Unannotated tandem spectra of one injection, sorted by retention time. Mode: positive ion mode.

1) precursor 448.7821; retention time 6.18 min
149.0200 -- 9; 227.2007 -- 100; 228.2030 -- 36; 296.1505 -- 13; 303.1660 -- 10; 429.1460 -- 10; 429.2778 -- 13; 437.7968 -- 21; 438.2891 -- 19; 440.2700 -- 20; 440.7687 -- 21; 441.2738 -- 12; 446.7971 -- 9; 448.7823 -- 34

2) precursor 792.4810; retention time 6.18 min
129.0815 -- 3; 227.2004 -- 9; 321.2918 -- 3; 347.2049 -- 4; 527.5411 -- 4; 591.2938 -- 8; 592.2999 -- 4; 640.4180 -- 4; 659.3986 -- 4; 788.4594 -- 4; 788.5361 -- 5; 789.5256 -- 6; 790.5482 -- 4; 792.4786 -- 100

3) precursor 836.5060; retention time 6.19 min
107.0939 -- 8; 169.0974 -- 7; 181.1056 -- 7; 192.1040 -- 8; 227.1986 -- 15; 240.1457 -- 7; 288.1964 -- 8; 305.2257 -- 8; 431.7736 -- 9; 635.3177 -- 19; 703.4136 -- 11; 832.5557 -- 15; 833.5599 -- 8; 836.5043 -- 100

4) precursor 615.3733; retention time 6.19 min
213.1589 -- 6; 228.2005 -- 6; 240.1149 -- 8; 253.2300 -- 8; 255.2332 -- 13; 287.1678 -- 7; 335.1197 -- 10; 438.3465 -- 9; 503.3278 -- 7; 532.1863 -- 7; 605.9465 -- 8; 611.9960 -- 6; 612.3797 -- 7; 615.3697 -- 100

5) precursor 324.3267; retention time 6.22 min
109.1072 -- 6; 147.1248 -- 4; 177.1646 -- 4; 257.1350 -- 4; 260.1663 -- 4; 275.1567 -- 5; 285.2771 -- 12; 286.2852 -- 6; 302.1972 -- 6; 303.2890 -- 4; 304.1790 -- 4; 307.2191 -- 4; 322.2526 -- 8; 324.3259 -- 100

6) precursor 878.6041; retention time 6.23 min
133.0853 -- 5; 177.1116 -- 6; 227.2006 -- 100; 228.2047 -- 17; 243.1352 -- 4; 324.3279 -- 7; 385.3810 -- 7; 386.3749 -- 5; 508.8809 -- 6; 709.0411 -- 7; 724.9108 -- 5; 861.5770 -- 6; 862.5935 -- 8; 878.6074 -- 72

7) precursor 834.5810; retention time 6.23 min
95.0844 -- 4; 173.1231 -- 4; 227.2007 -- 90; 227.2346 -- 3; 228.2034 -- 15; 243.9502 -- 3; 324.3203 -- 4; 369.3822 -- 5; 680.4246 -- 4; 817.5448 -- 15; 818.5515 -- 4; 831.5558 -- 8; 832.5265 -- 5; 834.5773 -- 100

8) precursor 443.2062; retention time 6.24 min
142.9411 -- 2; 177.1080 -- 1; 201.1838 -- 1; 202.1862 -- 1; 227.2010 -- 3; 238.1651 -- 1; 256.1826 -- 1; 338.2593 -- 1; 339.2512 -- 1; 341.2625 -- 2; 361.2501 -- 1; 363.2458 -- 2; 363.3206 -- 1; 443.2044 -- 100

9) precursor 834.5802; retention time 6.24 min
227.2001 -- 69; 228.2028 -- 11; 255.2324 -- 14; 257.1063 -- 9; 324.3199 -- 9; 336.3097 -- 16; 341.2660 -- 60; 342.2680 -- 28; 421.2220 -- 30; 422.2178 -- 9; 423.2720 -- 9; 443.2035 -- 17; 817.5455 -- 25; 834.5774 -- 100

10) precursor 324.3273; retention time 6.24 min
93.0720 -- 5; 117.0921 -- 5; 125.0963 -- 5; 185.0789 -- 5; 193.1607 -- 5; 201.1669 -- 5; 240.1363 -- 5; 275.1501 -- 9; 285.2793 -- 12; 286.2788 -- 5; 303.2897 -- 5; 304.1858 -- 6; 305.2845 -- 5; 324.3253 -- 100

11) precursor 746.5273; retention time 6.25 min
133.0853 -- 4; 177.1132 -- 3; 183.1850 -- 2; 227.2005 -- 79; 228.2024 -- 16; 421.2186 -- 7; 443.2044 -- 7; 444.2106 -- 4; 445.2137 -- 3; 446.2000 -- 3; 729.5005 -- 6; 730.5007 -- 6; 743.4898 -- 4; 746.5222 -- 100

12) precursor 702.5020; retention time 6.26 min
133.0891 -- 4; 177.1087 -- 5; 227.2007 -- 96; 228.2022 -- 16; 255.2333 -- 4; 341.2672 -- 8; 359.2765 -- 5; 370.2002 -- 3; 421.2234 -- 4; 685.4725 -- 24; 686.4743 -- 11; 687.4841 -- 4; 699.4626 -- 5; 702.4985 -- 100

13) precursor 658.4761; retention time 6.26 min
115.0763 -- 3; 156.1066 -- 3; 177.1126 -- 4; 227.2010 -- 100; 228.2031 -- 22; 229.2079 -- 6; 255.2276 -- 8; 359.2804 -- 4; 451.3240 -- 4; 478.2739 -- 3; 641.4478 -- 29; 642.4475 -- 15; 656.4835 -- 3; 658.4711 -- 97

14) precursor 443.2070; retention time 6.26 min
93.0719 -- 6; 105.0136 -- 6; 133.0852 -- 6; 142.9440 -- 7; 143.1115 -- 8; 177.1152 -- 6; 195.1275 -- 6; 247.1473 -- 7; 299.2011 -- 7; 308.1536 -- 7; 361.2500 -- 9; 363.2460 -- 17; 437.2444 -- 6; 443.2054 -- 100

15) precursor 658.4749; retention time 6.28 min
133.0871 -- 5; 158.1228 -- 4; 177.1089 -- 6; 221.1430 -- 6; 227.2011 -- 88; 228.2043 -- 13; 255.2321 -- 5; 317.2036 -- 4; 383.2052 -- 5; 384.2129 -- 4; 641.4509 -- 28; 642.4529 -- 6; 656.4945 -- 8; 658.4748 -- 100

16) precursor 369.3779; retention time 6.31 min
324.3262 -- 100; 325.3273 -- 22

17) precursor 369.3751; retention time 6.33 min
95.0852 -- 5; 96.0902 -- 3; 107.0836 -- 4; 324.3257 -- 100; 325.3303 -- 29; 326.0094 -- 4; 326.1099 -- 4; 367.1378 -- 5

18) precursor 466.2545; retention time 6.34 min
95.0852 -- 3; 133.0865 -- 3; 165.1239 -- 4; 173.1497 -- 3; 283.1785 -- 4; 291.2453 -- 3; 373.2095 -- 3; 377.2070 -- 3; 385.2916 -- 100; 385.3869 -- 3; 386.2953 -- 24; 387.2982 -- 11; 451.3638 -- 7; 457.8651 -- 3

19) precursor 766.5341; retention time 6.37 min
117.0942 -- 10; 133.0868 -- 8; 188.1016 -- 8; 194.0709 -- 8; 205.1541 -- 8; 215.1605 -- 8; 221.1370 -- 15; 247.2039 -- 8; 255.2304 -- 12; 283.2640 -- 11; 385.2809 -- 10; 632.7176 -- 8; 749.4923 -- 11; 766.5297 -- 100

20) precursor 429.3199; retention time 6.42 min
111.1163 -- 5; 124.0800 -- 5; 143.0830 -- 5; 149.0248 -- 6; 177.0905 -- 6; 221.1422 -- 5; 247.2029 -- 6; 299.2735 -- 5; 313.2704 -- 6; 324.3262 -- 28; 325.3350 -- 13; 347.8411 -- 5; 410.1696 -- 6; 429.3174 -- 100

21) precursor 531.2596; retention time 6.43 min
142.9410 -- 5; 166.0885 -- 6; 225.1546 -- 6; 261.1839 -- 5; 291.2331 -- 7; 403.2304 -- 11; 413.2614 -- 7; 451.2999 -- 13; 453.4852 -- 6; 501.8193 -- 6; 513.3969 -- 6; 529.2429 -- 7; 529.3569 -- 27; 531.2541 -- 100

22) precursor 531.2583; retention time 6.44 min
142.9377 -- 19; 195.0581 -- 9; 227.1997 -- 11; 228.1387 -- 8; 247.1654 -- 9; 259.1366 -- 8; 291.2313 -- 13; 383.2702 -- 10; 407.2770 -- 15; 427.2962 -- 13; 451.2860 -- 11; 528.2467 -- 9; 529.3508 -- 14; 531.2570 -- 100

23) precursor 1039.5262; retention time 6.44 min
411.3058 -- 7; 429.3175 -- 11; 430.3212 -- 7; 431.3174 -- 2; 445.2838 -- 3; 451.3009 -- 5; 531.1270 -- 2; 531.2578 -- 100; 532.2593 -- 23; 533.2594 -- 8; 534.2584 -- 2; 938.5949 -- 2; 939.5972 -- 3; 1039.5267 -- 33

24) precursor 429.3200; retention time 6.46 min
121.0992 -- 5; 122.1057 -- 6; 127.0743 -- 5; 166.0551 -- 5; 168.1033 -- 6; 188.0988 -- 6; 233.1233 -- 9; 234.1264 -- 6; 297.1172 -- 5; 297.1896 -- 6; 311.2902 -- 7; 319.1923 -- 5; 324.3231 -- 25; 429.3178 -- 100

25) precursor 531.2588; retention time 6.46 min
133.0855 -- 23; 166.0910 -- 8; 177.1112 -- 24; 188.1016 -- 12; 254.1447 -- 9; 257.2499 -- 11; 292.2232 -- 8; 301.2732 -- 8; 413.2708 -- 10; 437.2783 -- 10; 451.3612 -- 26; 521.3653 -- 10; 529.3511 -- 21; 531.2588 -- 100

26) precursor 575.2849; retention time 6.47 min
105.0344 -- 3; 109.0615 -- 3; 125.1319 -- 2; 149.0614 -- 6; 163.0757 -- 4; 239.0850 -- 4; 295.6865 -- 4; 455.3320 -- 6; 541.0240 -- 3; 572.4166 -- 3; 572.4554 -- 2; 573.2791 -- 3; 573.4008 -- 7; 575.2834 -- 100

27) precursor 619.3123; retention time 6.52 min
142.9382 -- 3; 151.0367 -- 2; 193.0444 -- 1; 195.0604 -- 2; 239.0875 -- 4; 243.1202 -- 2; 265.0996 -- 2; 451.2959 -- 1; 499.3609 -- 14; 500.3668 -- 4; 515.3553 -- 3; 516.3594 -- 1; 539.3523 -- 2; 619.3100 -- 100

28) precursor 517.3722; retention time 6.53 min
124.0799 -- 8; 133.0868 -- 18; 143.0145 -- 10; 177.1107 -- 10; 210.1125 -- 7; 221.1382 -- 7; 243.1496 -- 7; 245.1378 -- 8; 254.1336 -- 7; 321.1728 -- 12; 496.3869 -- 9; 514.3582 -- 9; 515.3707 -- 12; 517.3685 -- 100

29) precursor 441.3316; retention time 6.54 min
102.0701 -- 40; 111.1205 -- 39; 129.9072 -- 43; 257.2420 -- 37; 296.2098 -- 37; 340.2113 -- 95; 340.7130 -- 76; 421.3485 -- 64; 422.3569 -- 44; 425.3238 -- 43; 432.8167 -- 100; 433.3202 -- 48; 435.2945 -- 83; 435.7919 -- 49

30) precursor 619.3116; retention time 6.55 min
133.0822 -- 6; 142.9356 -- 7; 195.0593 -- 4; 257.2482 -- 5; 265.1007 -- 5; 265.1621 -- 4; 287.1454 -- 5; 319.2191 -- 5; 499.3614 -- 18; 500.3596 -- 6; 539.3674 -- 9; 539.4150 -- 23; 616.4935 -- 4; 619.3080 -- 100

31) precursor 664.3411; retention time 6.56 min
142.9406 -- 6; 195.0620 -- 7; 239.0858 -- 11; 265.1050 -- 8; 283.1140 -- 11; 287.1452 -- 6; 363.2478 -- 5; 482.3836 -- 6; 499.3567 -- 6; 543.3862 -- 77; 544.3881 -- 21; 559.3815 -- 6; 583.4333 -- 5; 664.3393 -- 100

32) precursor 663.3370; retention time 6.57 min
142.9395 -- 2; 177.1110 -- 3; 239.0882 -- 3; 543.3855 -- 14; 544.3901 -- 6; 559.3833 -- 2; 561.3937 -- 2; 562.3960 -- 2; 563.4039 -- 2; 583.3844 -- 2; 583.4406 -- 3; 584.4422 -- 2; 659.5201 -- 2; 663.3363 -- 100

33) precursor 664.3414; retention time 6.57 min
133.0857 -- 9; 142.9371 -- 14; 177.1108 -- 10; 301.2712 -- 8; 319.2230 -- 10; 455.3326 -- 7; 499.3527 -- 8; 500.3683 -- 7; 543.3867 -- 100; 544.3851 -- 34; 559.3759 -- 13; 583.4407 -- 37; 584.4437 -- 19; 664.3391 -- 90

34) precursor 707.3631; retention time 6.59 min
133.0811 -- 2; 195.0601 -- 2; 221.1375 -- 2; 237.0702 -- 3; 239.0840 -- 4; 309.1272 -- 2; 587.4146 -- 26; 588.4143 -- 14; 589.4186 -- 4; 605.4265 -- 3; 606.4252 -- 5; 607.4251 -- 5; 627.4646 -- 4; 707.3638 -- 100

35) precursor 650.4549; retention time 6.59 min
124.0379 -- 4; 124.0755 -- 4; 188.1044 -- 4; 192.0818 -- 4; 210.1160 -- 4; 258.2617 -- 4; 284.2660 -- 4; 300.9508 -- 4; 411.3155 -- 4; 456.3348 -- 4; 544.3311 -- 4; 647.5021 -- 4; 648.4615 -- 4; 650.4521 -- 100

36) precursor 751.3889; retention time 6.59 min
265.1044 -- 3; 265.1645 -- 3; 543.3929 -- 3; 631.4372 -- 46; 632.4456 -- 14; 633.4487 -- 3; 649.4474 -- 6; 650.4521 -- 11; 651.4566 -- 12; 652.4522 -- 4; 671.4890 -- 4; 747.5652 -- 6; 748.5681 -- 3; 751.3879 -- 100

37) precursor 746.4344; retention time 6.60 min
133.0856 -- 3; 631.4389 -- 6; 645.5002 -- 4; 646.4993 -- 4; 649.4489 -- 100; 650.4533 -- 35; 651.4573 -- 9; 652.4638 -- 2; 729.5331 -- 3

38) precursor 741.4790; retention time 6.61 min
177.1110 -- 5; 282.1829 -- 4; 283.2712 -- 4; 374.6858 -- 4; 413.1901 -- 5; 627.4573 -- 6; 644.4953 -- 100; 645.4962 -- 37; 646.4980 -- 7; 647.5051 -- 5; 649.4504 -- 91; 650.4503 -- 5; 665.4281 -- 6; 729.5294 -- 4

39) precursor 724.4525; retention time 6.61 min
121.1038 -- 6; 133.0841 -- 9; 177.1086 -- 6; 271.1872 -- 10; 289.1691 -- 6; 459.1806 -- 6; 627.4622 -- 13; 628.4620 -- 7; 644.4919 -- 100; 645.4988 -- 28; 646.4994 -- 8; 649.4426 -- 20; 721.4691 -- 26; 722.4717 -- 21

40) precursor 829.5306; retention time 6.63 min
283.2672 -- 6; 363.1535 -- 7; 498.0895 -- 8; 641.6157 -- 6; 693.3787 -- 7; 732.3840 -- 9; 732.5471 -- 100; 733.5482 -- 54; 734.5524 -- 9; 735.5557 -- 9; 737.5029 -- 72; 738.4951 -- 9; 811.5710 -- 6; 817.5927 -- 7

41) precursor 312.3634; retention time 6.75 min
106.0737 -- 1; 135.0050 -- 1; 149.0602 -- 2; 156.1092 -- 1; 161.0956 -- 1; 169.1619 -- 1; 197.1183 -- 1; 211.1461 -- 1; 265.2562 -- 1; 283.1054 -- 1; 296.1893 -- 1; 310.1281 -- 1; 310.3389 -- 1; 312.3629 -- 100

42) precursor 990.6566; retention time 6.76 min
109.1072 -- 7; 114.0867 -- 6; 125.0986 -- 8; 133.0807 -- 6; 198.1329 -- 7; 229.0736 -- 6; 249.0381 -- 7; 255.2314 -- 100; 256.2356 -- 25; 398.1564 -- 6; 423.2393 -- 6; 426.2838 -- 6; 494.3382 -- 7; 990.6589 -- 71

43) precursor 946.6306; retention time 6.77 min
121.0688 -- 5; 151.0949 -- 8; 255.2308 -- 84; 255.2892 -- 8; 256.2367 -- 19; 475.1833 -- 6; 521.2117 -- 13; 793.4185 -- 5; 863.5436 -- 8; 929.6200 -- 6; 930.6113 -- 6; 937.1539 -- 5; 943.9874 -- 7; 946.6324 -- 100

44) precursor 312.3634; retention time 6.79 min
107.0897 -- 1; 149.0610 -- 2; 149.1364 -- 1; 165.1545 -- 1; 239.2387 -- 2; 278.0998 -- 1; 285.2840 -- 1; 293.2046 -- 1; 312.3625 -- 100

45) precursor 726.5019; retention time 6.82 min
133.0853 -- 4; 152.1060 -- 5; 255.2314 -- 100; 256.2348 -- 13; 283.2620 -- 15; 284.8845 -- 4; 621.3715 -- 5; 709.4727 -- 23; 710.4729 -- 17; 719.4472 -- 10; 719.9482 -- 6; 720.7735 -- 5; 724.5020 -- 5; 726.4996 -- 46

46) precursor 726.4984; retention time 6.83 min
133.0885 -- 5; 149.0976 -- 10; 177.1134 -- 10; 255.2314 -- 100; 256.2364 -- 20; 283.2652 -- 12; 284.2750 -- 5; 515.3533 -- 6; 709.4724 -- 23; 710.4795 -- 14; 711.4827 -- 10; 711.9401 -- 5; 719.9623 -- 10; 726.4999 -- 40

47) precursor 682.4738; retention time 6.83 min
175.0971 -- 8; 187.9926 -- 9; 255.2327 -- 100; 256.2348 -- 26; 283.2619 -- 34; 284.2698 -- 10; 330.6531 -- 10; 346.2040 -- 9; 665.4458 -- 51; 666.4476 -- 23; 667.4286 -- 9; 667.4623 -- 13; 679.4572 -- 12; 682.4699 -- 37

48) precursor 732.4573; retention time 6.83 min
133.0921 -- 16; 181.0012 -- 16; 255.2384 -- 23; 256.2336 -- 17; 283.2664 -- 46; 352.7231 -- 19; 413.1926 -- 20; 585.3967 -- 17; 604.0633 -- 17; 613.1175 -- 18; 728.4796 -- 34; 729.4090 -- 18; 730.4329 -- 45; 732.4557 -- 100

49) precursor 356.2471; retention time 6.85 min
98.9804 -- 62; 106.0839 -- 72; 107.0527 -- 75; 136.1161 -- 66; 166.0141 -- 66; 197.2300 -- 62; 242.9947 -- 72; 277.2880 -- 62; 295.0818 -- 59; 303.1900 -- 69; 311.1976 -- 66; 313.2950 -- 100; 339.3647 -- 69; 341.1618 -- 72

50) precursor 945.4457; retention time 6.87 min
177.0939 -- 19; 201.1135 -- 19; 255.2336 -- 28; 256.2292 -- 7; 423.1863 -- 10; 545.2466 -- 8; 569.2546 -- 9; 570.2613 -- 12; 599.2826 -- 11; 633.4282 -- 8; 799.3828 -- 10; 824.4135 -- 9; 941.4917 -- 10; 945.4444 -- 100

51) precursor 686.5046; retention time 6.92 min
126.1013 -- 8; 133.0844 -- 9; 155.1024 -- 16; 177.1114 -- 23; 195.0804 -- 8; 255.2321 -- 96; 256.2333 -- 26; 261.1454 -- 8; 283.2592 -- 10; 387.3087 -- 8; 669.4823 -- 31; 670.4816 -- 8; 684.9313 -- 11; 686.5048 -- 100

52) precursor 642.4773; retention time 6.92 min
157.1319 -- 7; 168.1060 -- 8; 255.2327 -- 100; 256.2350 -- 28; 257.2340 -- 10; 283.2633 -- 11; 291.1470 -- 7; 317.8726 -- 8; 415.2542 -- 10; 436.8824 -- 7; 590.3428 -- 7; 625.4503 -- 27; 626.4521 -- 14; 642.4755 -- 52

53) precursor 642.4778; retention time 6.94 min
155.1048 -- 6; 177.1116 -- 10; 221.1348 -- 9; 227.2029 -- 6; 243.1095 -- 7; 255.2312 -- 100; 256.2330 -- 9; 261.1326 -- 6; 283.2672 -- 18; 304.8368 -- 7; 399.9598 -- 7; 625.4465 -- 17; 626.4644 -- 17; 642.4797 -- 54

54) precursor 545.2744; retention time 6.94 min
141.1113 -- 5; 150.0655 -- 5; 167.1073 -- 5; 201.1530 -- 5; 273.1834 -- 5; 303.1902 -- 5; 317.1733 -- 6; 335.1908 -- 13; 465.3848 -- 12; 509.3703 -- 5; 522.9617 -- 5; 538.3270 -- 5; 543.3210 -- 6; 545.2716 -- 100

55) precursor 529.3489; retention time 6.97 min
133.0880 -- 34; 149.0605 -- 28; 177.1141 -- 25; 327.2029 -- 45; 397.2722 -- 28; 398.2817 -- 33; 453.2907 -- 27; 509.4034 -- 79; 510.4070 -- 50; 511.4117 -- 35; 526.4289 -- 68; 527.3350 -- 49; 527.4368 -- 32; 529.3502 -- 100

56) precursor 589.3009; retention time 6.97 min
142.9385 -- 4; 240.0862 -- 2; 243.1180 -- 3; 265.0990 -- 2; 282.1265 -- 3; 469.3502 -- 7; 470.3546 -- 3; 485.3473 -- 3; 528.3429 -- 4; 546.3563 -- 7; 547.3593 -- 3; 551.3636 -- 2; 569.3725 -- 3; 589.2994 -- 100

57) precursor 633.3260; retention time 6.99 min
142.9408 -- 5; 147.0437 -- 4; 239.0884 -- 4; 265.0980 -- 4; 283.1136 -- 4; 287.1407 -- 4; 309.1277 -- 7; 513.3745 -- 15; 514.3839 -- 7; 553.3646 -- 5; 630.2389 -- 9; 631.2386 -- 5; 631.4216 -- 4; 633.3260 -- 100

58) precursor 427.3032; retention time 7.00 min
111.1184 -- 9; 116.0789 -- 9; 118.0709 -- 9; 121.0645 -- 9; 142.0694 -- 8; 175.1512 -- 8; 233.1172 -- 24; 282.2831 -- 9; 324.3316 -- 14; 383.3653 -- 13; 407.2251 -- 9; 411.3619 -- 20; 425.2917 -- 13; 427.3010 -- 100

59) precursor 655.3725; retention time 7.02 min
201.1191 -- 10; 214.2255 -- 10; 293.2065 -- 14; 359.2353 -- 10; 365.1397 -- 16; 483.3652 -- 21; 487.2778 -- 10; 548.3930 -- 10; 572.4656 -- 10; 575.4120 -- 100; 576.4155 -- 44; 597.4897 -- 10; 648.8530 -- 10; 653.4418 -- 19

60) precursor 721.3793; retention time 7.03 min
102.0682 -- 4; 228.1989 -- 4; 303.2179 -- 4; 377.2574 -- 4; 445.2963 -- 4; 601.4304 -- 38; 602.4323 -- 8; 619.4363 -- 5; 620.4449 -- 10; 621.4444 -- 8; 693.6094 -- 4; 718.9434 -- 4; 719.4377 -- 5; 721.3779 -- 100

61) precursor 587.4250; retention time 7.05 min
133.0830 -- 19; 141.1160 -- 6; 155.0949 -- 11; 174.9014 -- 6; 210.0873 -- 6; 232.1261 -- 7; 536.6722 -- 6; 539.3747 -- 6; 541.3481 -- 6; 569.3882 -- 6; 578.9132 -- 13; 578.9879 -- 6; 580.8995 -- 6; 587.4259 -- 100

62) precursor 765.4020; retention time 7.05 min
215.1519 -- 8; 265.1511 -- 8; 309.2762 -- 9; 581.8859 -- 8; 645.4538 -- 41; 646.4564 -- 17; 647.4556 -- 10; 662.4536 -- 9; 664.4675 -- 11; 664.5299 -- 8; 665.4694 -- 9; 751.6456 -- 11; 763.4491 -- 8; 765.4009 -- 100

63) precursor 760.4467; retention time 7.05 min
255.0988 -- 6; 281.2453 -- 11; 353.3135 -- 8; 366.1416 -- 6; 405.2661 -- 6; 412.7121 -- 6; 467.3972 -- 7; 587.4143 -- 7; 645.4565 -- 15; 663.4648 -- 100; 664.4673 -- 40; 665.4814 -- 23; 744.0066 -- 7; 757.5598 -- 9

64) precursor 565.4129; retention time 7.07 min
111.1172 -- 12; 131.0701 -- 8; 133.0867 -- 12; 177.1151 -- 11; 239.1485 -- 8; 332.1626 -- 8; 427.2100 -- 10; 428.2076 -- 9; 514.3686 -- 19; 543.4178 -- 8; 556.8961 -- 13; 559.8994 -- 11; 562.3249 -- 16; 565.4104 -- 100

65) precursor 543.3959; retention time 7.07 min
102.0734 -- 10; 105.0695 -- 7; 144.0818 -- 8; 225.0085 -- 8; 245.1318 -- 7; 377.2122 -- 9; 494.8544 -- 7; 497.3205 -- 7; 519.0023 -- 19; 534.8877 -- 20; 535.3878 -- 17; 540.4035 -- 8; 541.8478 -- 7; 543.3961 -- 100

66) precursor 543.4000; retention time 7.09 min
133.0887 -- 10; 177.1091 -- 12; 178.1133 -- 10; 211.0711 -- 14; 325.2689 -- 9; 495.3355 -- 9; 518.9863 -- 9; 525.3861 -- 9; 534.8859 -- 34; 535.3852 -- 17; 535.8831 -- 12; 537.3594 -- 10; 541.3993 -- 18; 543.3988 -- 100

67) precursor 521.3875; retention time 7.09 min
126.1103 -- 11; 133.0881 -- 13; 439.1646 -- 12; 457.1676 -- 10; 504.3677 -- 14; 512.8688 -- 53; 513.3747 -- 26; 513.8748 -- 13; 514.3779 -- 10; 515.3488 -- 27; 515.7665 -- 9; 515.8489 -- 17; 516.3463 -- 14; 521.3845 -- 100

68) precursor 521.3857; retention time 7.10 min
133.0843 -- 17; 143.1057 -- 8; 181.0027 -- 8; 227.1628 -- 7; 285.2721 -- 6; 457.1732 -- 11; 512.8699 -- 42; 513.3752 -- 26; 513.8782 -- 17; 514.3725 -- 7; 515.3488 -- 34; 515.8517 -- 7; 518.2938 -- 6; 521.3847 -- 100

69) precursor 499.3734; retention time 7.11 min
124.0831 -- 7; 133.0868 -- 13; 142.0908 -- 9; 393.2565 -- 8; 395.7404 -- 8; 490.8554 -- 58; 491.3573 -- 29; 491.4538 -- 9; 491.8611 -- 10; 492.3577 -- 8; 493.3395 -- 26; 493.8413 -- 16; 497.3538 -- 16; 499.3713 -- 100

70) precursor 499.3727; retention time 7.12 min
133.0858 -- 20; 177.0902 -- 11; 232.1321 -- 19; 311.1591 -- 12; 451.3412 -- 15; 490.8550 -- 58; 491.3609 -- 32; 491.8609 -- 15; 492.3664 -- 16; 493.3442 -- 19; 493.8368 -- 13; 496.3521 -- 12; 497.3626 -- 61; 499.3739 -- 100

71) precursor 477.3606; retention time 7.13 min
300.1944 -- 12; 349.7720 -- 14; 362.2279 -- 13; 370.7365 -- 14; 373.2097 -- 12; 373.7141 -- 12; 460.3292 -- 12; 468.8434 -- 70; 469.3473 -- 32; 469.8430 -- 21; 470.3550 -- 14; 471.3229 -- 39; 471.8297 -- 12; 477.3562 -- 100

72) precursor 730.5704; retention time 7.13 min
173.1520 -- 21; 227.2028 -- 5; 231.1920 -- 14; 252.9060 -- 5; 283.2627 -- 5; 289.2405 -- 9; 303.2973 -- 5; 344.2167 -- 6; 405.7899 -- 5; 411.2389 -- 5; 564.1718 -- 5; 713.5398 -- 12; 714.5502 -- 9; 730.5677 -- 100

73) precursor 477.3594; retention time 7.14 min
133.0865 -- 13; 277.1457 -- 11; 285.2754 -- 10; 362.2201 -- 9; 370.7400 -- 11; 468.8460 -- 100; 469.3471 -- 58; 469.8499 -- 35; 470.3591 -- 11; 471.3202 -- 53; 471.8279 -- 12; 472.3207 -- 15; 475.4003 -- 9; 477.3595 -- 75

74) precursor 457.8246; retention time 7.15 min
177.1098 -- 16; 340.7177 -- 17; 348.7214 -- 20; 351.2033 -- 31; 438.3319 -- 15; 446.8336 -- 45; 447.3323 -- 48; 447.8394 -- 20; 448.3297 -- 19; 449.3123 -- 100; 449.8083 -- 66; 455.3491 -- 49; 455.8449 -- 36; 457.8221 -- 77

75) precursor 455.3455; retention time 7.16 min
221.1346 -- 9; 245.2274 -- 9; 330.2425 -- 10; 340.2124 -- 15; 348.7207 -- 10; 349.2195 -- 11; 351.1966 -- 13; 446.8330 -- 100; 447.3355 -- 97; 447.8316 -- 20; 449.3104 -- 60; 449.8136 -- 37; 453.3217 -- 13; 455.3441 -- 41

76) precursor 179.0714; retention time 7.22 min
90.0489 -- 5; 94.0386 -- 4; 101.0383 -- 5; 102.9498 -- 5; 103.0548 -- 8; 118.0420 -- 14; 125.0608 -- 6; 125.0942 -- 6; 133.0641 -- 11; 144.0025 -- 7; 161.0595 -- 100; 162.0647 -- 14; 179.0714 -- 9

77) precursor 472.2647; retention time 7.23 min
159.1207 -- 46; 161.1347 -- 42; 177.1594 -- 42; 189.1694 -- 42; 199.1709 -- 65; 251.1354 -- 46; 277.1427 -- 100; 285.2440 -- 40; 299.2520 -- 46; 367.2015 -- 73; 367.2838 -- 48; 377.2921 -- 44; 391.3387 -- 94; 392.3467 -- 42

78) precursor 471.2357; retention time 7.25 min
95.0892 -- 8; 124.1155 -- 8; 127.9927 -- 7; 133.1037 -- 8; 142.9404 -- 9; 143.1069 -- 7; 172.1187 -- 7; 175.1466 -- 7; 285.2432 -- 19; 312.2052 -- 8; 371.6940 -- 7; 391.3347 -- 8; 469.2365 -- 9; 471.2339 -- 100

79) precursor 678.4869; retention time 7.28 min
107.0882 -- 38; 133.0876 -- 49; 145.1045 -- 44; 228.2019 -- 43; 267.1556 -- 54; 283.2694 -- 64; 309.2778 -- 49; 311.2901 -- 69; 312.2977 -- 44; 471.3729 -- 41; 497.2779 -- 62; 675.5394 -- 43; 676.9390 -- 79; 678.4807 -- 100

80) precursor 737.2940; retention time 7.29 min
171.1387 -- 12; 199.1672 -- 11; 204.0786 -- 16; 232.0755 -- 67; 250.0849 -- 74; 251.0906 -- 20; 311.2942 -- 18; 362.2094 -- 22; 363.2102 -- 12; 379.1400 -- 13; 379.2354 -- 18; 731.4923 -- 12; 735.5094 -- 12; 737.2917 -- 100

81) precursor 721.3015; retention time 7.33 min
105.0322 -- 100; 133.0854 -- 55; 171.1373 -- 95; 177.0918 -- 100; 178.0982 -- 65; 179.0975 -- 63; 227.2010 -- 88; 228.2030 -- 58; 311.3003 -- 62; 321.7053 -- 45; 669.1866 -- 45; 710.4771 -- 55; 711.9660 -- 63; 719.4520 -- 65

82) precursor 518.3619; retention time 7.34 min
133.0863 -- 9; 209.0799 -- 9; 283.2635 -- 100; 284.2678 -- 11; 309.2194 -- 10; 376.2729 -- 9; 509.8518 -- 21; 510.3512 -- 24; 510.8499 -- 9; 512.3267 -- 36; 512.8280 -- 15; 515.2606 -- 56; 516.2678 -- 41; 518.3609 -- 46

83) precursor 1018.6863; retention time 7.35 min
126.0589 -- 6; 155.0702 -- 6; 283.2641 -- 87; 284.2655 -- 9; 309.2858 -- 6; 494.2722 -- 6; 515.2620 -- 10; 548.3826 -- 7; 609.3331 -- 7; 822.4942 -- 7; 922.5436 -- 6; 1001.6693 -- 6; 1002.6519 -- 7; 1018.6873 -- 100

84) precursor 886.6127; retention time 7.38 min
111.0463 -- 7; 207.1037 -- 6; 283.2645 -- 100; 284.2695 -- 17; 311.2924 -- 8; 312.2964 -- 11; 393.2089 -- 6; 675.4705 -- 7; 699.4071 -- 7; 849.9228 -- 6; 869.5759 -- 17; 870.5912 -- 10; 883.4766 -- 7; 886.6064 -- 89

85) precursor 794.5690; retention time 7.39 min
232.1987 -- 5; 283.2608 -- 4; 294.6823 -- 5; 325.2820 -- 5; 389.2514 -- 6; 480.9433 -- 4; 524.2626 -- 4; 756.8597 -- 5; 785.9988 -- 4; 790.6193 -- 8; 791.6248 -- 5; 792.6390 -- 6; 793.0434 -- 5; 794.5651 -- 100

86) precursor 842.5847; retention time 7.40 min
111.1142 -- 5; 117.0942 -- 5; 125.0602 -- 6; 281.2429 -- 5; 283.2638 -- 100; 284.2680 -- 25; 311.2952 -- 9; 340.3872 -- 6; 764.4706 -- 5; 825.5609 -- 8; 826.5455 -- 6; 827.5563 -- 5; 839.4592 -- 5; 842.5828 -- 95

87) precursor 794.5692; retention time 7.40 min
133.0829 -- 5; 170.0837 -- 4; 232.2017 -- 4; 283.2665 -- 12; 311.2968 -- 5; 351.8013 -- 4; 356.3130 -- 4; 496.3515 -- 4; 730.3972 -- 4; 766.4653 -- 5; 790.6238 -- 5; 791.6087 -- 7; 792.9928 -- 4; 794.5680 -- 100

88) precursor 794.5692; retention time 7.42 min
95.0833 -- 4; 111.0450 -- 6; 251.0450 -- 4; 283.2629 -- 45; 284.2632 -- 4; 491.2838 -- 4; 559.3019 -- 4; 563.3708 -- 4; 781.5319 -- 11; 782.5222 -- 4; 790.6129 -- 6; 791.6148 -- 5; 792.6006 -- 4; 794.5692 -- 100

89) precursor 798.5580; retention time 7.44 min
129.0701 -- 9; 251.0472 -- 9; 283.2632 -- 100; 284.2641 -- 37; 413.2696 -- 10; 708.9780 -- 9; 779.5854 -- 10; 781.5311 -- 22; 782.5350 -- 12; 782.5862 -- 9; 794.5718 -- 35; 795.5786 -- 44; 796.5642 -- 25; 798.5558 -- 70

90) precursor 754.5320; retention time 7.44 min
117.0599 -- 6; 231.2001 -- 6; 252.1794 -- 7; 283.2624 -- 100; 284.2686 -- 28; 311.2936 -- 12; 343.1995 -- 6; 365.1382 -- 8; 366.2405 -- 6; 523.3983 -- 6; 737.5011 -- 27; 738.5090 -- 22; 739.5284 -- 9; 754.5308 -- 58

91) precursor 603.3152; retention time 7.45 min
142.9399 -- 9; 151.0321 -- 6; 177.1091 -- 4; 188.1085 -- 3; 195.0638 -- 4; 237.0735 -- 6; 311.2950 -- 5; 334.1604 -- 4; 391.2820 -- 4; 439.3514 -- 4; 483.3601 -- 6; 484.3721 -- 7; 523.3549 -- 5; 603.3138 -- 100

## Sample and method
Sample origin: Homo sapiens
Instrument: maXis
Material: skin swab
Title: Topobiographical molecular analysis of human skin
